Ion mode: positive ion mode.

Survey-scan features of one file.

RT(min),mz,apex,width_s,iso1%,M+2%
9.45,112.519,1.1e1,14,-,-
9.45,158.010,1.3e1,4,-,-
9.45,151.963,5.1e0,3,-,-
9.49,158.004,1.3e1,5,-,-
9.50,139.991,3.8e1,3,-,-
9.50,138.976,7.1e0,3,-,-
9.52,125.967,5.1e0,4,-,-
9.53,156.965,1.7e1,5,-,-
9.56,130.966,4.8e1,3,-,-
9.56,171.993,1.3e1,6,-,-
9.56,144.984,6.1e0,6,-,-
9.56,117.965,1.1e1,3,-,-
9.56,149.959,9.1e0,3,-,-
9.57,114.971,1.6e1,7,-,-
9.58,115.967,2.5e1,6,-,-
9.58,117.930,6.1e0,6,-,-
9.59,184.989,1.8e1,3,-,-
9.59,113.019,1.4e1,9,-,-
9.60,241.887,2.6e1,7,-,-
9.60,125.972,6.1e0,3,-,-
9.61,117.959,1.3e1,3,-,-
9.63,145.937,1.7e1,10,-,-
9.63,165.986,1.2e1,6,-,-
9.65,100.508,3.0e1,7,-,-
9.65,102.032,5.1e0,6,-,-
9.66,111.520,2.6e1,21,-,-
9.67,112.518,1.5e1,5,-,-
9.67,176.972,9.1e0,2,-,-
9.67,139.990,3.5e1,6,-,-
9.70,143.962,2.2e1,10,-,-
9.70,147.968,6.1e0,6,-,-
9.71,114.973,1.1e1,3,-,-
9.72,156.958,7.1e0,5,-,-
9.74,141.000,1.4e1,6,-,-
9.75,274.871,7.1e0,2,-,-
9.76,241.885,2.9e1,4,-,-
9.76,113.016,1.6e1,5,-,-
9.77,102.029,5.1e0,3,-,-
9.78,183.080,3.3e1,4,-,-
9.78,159.969,1.7e1,5,-,-
